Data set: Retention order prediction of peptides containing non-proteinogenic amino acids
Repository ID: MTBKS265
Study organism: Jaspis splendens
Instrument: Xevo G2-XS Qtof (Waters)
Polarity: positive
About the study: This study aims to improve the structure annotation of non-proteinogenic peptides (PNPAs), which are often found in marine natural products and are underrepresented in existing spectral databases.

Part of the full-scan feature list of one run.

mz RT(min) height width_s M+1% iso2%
158.073 0.73 1.1e3 2 - -
270.947 0.73 2.3e3 3 - -
198.097 0.73 1.4e3 3 - -
411.923 0.73 8.8e2 2 - -
170.065 0.73 7.9e2 4 - -
524.902 0.73 7.5e2 1 - -
642.881 0.73 1.3e3 1 50 17
130.039 0.73 6.5e2 1 - -
450.905 0.74 8.5e2 2 - -
496.905 0.74 7.8e2 2 - -
269.951 0.74 1.4e3 1 - -
183.973 0.74 9.1e2 1 - -
404.918 0.75 6.4e2 1 - -
250.952 0.75 1.1e3 1 - -
318.937 0.75 1.8e3 1 - -
454.907 0.76 1.2e3 1 - -
386.926 0.76 1.4e3 1 - -
726.852 0.76 7.3e2 1 37 -
128.017 0.76 6.7e2 1 - -
590.889 0.76 9.9e2 1 - -
273.946 0.76 9.7e2 1 - -
454.912 0.76 8.4e2 1 - -
272.945 0.76 5.4e3 2 21 -
408.919 0.76 4.2e3 2 - -
340.933 0.76 1.6e3 1 18 -
522.898 0.76 8.7e2 1 - -
658.873 0.76 8.6e2 1 35 47
544.893 0.76 1.5e3 2 - -
204.958 0.76 1.5e3 1 - -
930.830 0.76 7.2e2 1 37 39
794.849 0.76 7.1e2 1 - -
476.907 0.77 1.6e3 1 20 -
998.815 0.77 6.1e2 1 - -
816.845 0.77 1.4e3 2 - -
410.919 0.77 8.5e2 1 - -
274.945 0.77 7.7e2 2 - -
612.881 0.77 2.1e3 2 18 16
680.868 0.77 1.7e3 2 31 -
952.818 0.77 1.3e3 1 37 -
895.825 0.77 7.5e2 2 - -
748.858 0.77 1.8e3 2 33 -
884.829 0.77 1.4e3 1 - -
1020.806 0.77 6.7e2 2 50 -
884.839 0.77 1.4e3 2 - -
1088.809 0.77 6.4e2 1 - -
861.832 0.78 8.2e2 1 - -
1065.799 0.78 7.5e2 2 - -
1031.804 0.78 8.3e2 1 - -
997.816 0.78 8.1e2 1 - -
963.818 0.78 7.4e2 1 70 -
378.899 0.78 9.5e2 1 - -
514.881 0.78 7.1e2 1 - -
929.822 0.78 6.9e2 2 - -
1110.774 0.78 1.2e3 1 - -
771.855 0.78 6.2e2 1 - -
226.951 0.79 2.7e4 3 - -
1076.778 0.79 9.2e2 1 - -
244.925 0.79 6.4e2 2 - -
90.977 0.79 6.9e3 4 - -
1144.785 0.79 1.2e3 2 - -
431.915 0.79 9.3e2 2 - -
294.938 0.79 8.0e2 2 - -
498.901 0.79 5.7e3 3 - -
430.913 0.79 1.0e4 3 7 -
362.926 0.79 7.1e3 3 5 -
770.852 0.79 5.3e3 3 - -
634.876 0.79 5.0e3 3 - -
906.826 0.79 4.1e3 3 - -
1110.788 0.79 1.9e3 2 28 -
872.830 0.79 1.8e3 2 - -
1246.763 0.79 1.4e3 2 - -
702.864 0.79 6.6e3 3 12 -
566.889 0.79 5.4e3 3 - -
242.925 0.79 4.5e3 3 - -
1008.807 0.79 1.6e3 2 - -
227.955 0.79 1.3e3 2 - -
1314.749 0.79 1.2e3 2 - -
804.843 0.79 9.2e2 2 - -
786.831 0.79 6.9e2 1 - -
650.851 0.79 6.4e2 2 - -
1016.799 0.79 6.2e2 2 - -
974.814 0.80 3.2e3 3 22 -
1178.774 0.80 1.7e3 2 22 -
106.950 0.80 1.3e3 1 - -
1042.797 0.80 2.4e3 2 - -
1212.770 0.80 1.1e3 2 - -
1382.745 0.80 8.8e2 1 - -
907.832 0.80 8.4e2 3 - -
948.805 0.80 7.9e2 2 - -
854.812 0.80 7.8e2 2 - -
1450.738 0.80 6.9e2 1 - -
158.964 0.80 1.3e4 3 - -
838.838 0.80 5.1e3 3 20 5
446.887 0.80 1.8e3 2 - -
718.837 0.80 8.9e2 2 - -
1280.753 0.80 8.4e2 2 32 -
1416.726 0.80 7.8e2 2 22 -
635.876 0.80 7.6e2 1 - -
582.866 0.80 6.8e2 2 - -
940.818 0.80 2.0e3 2 - -
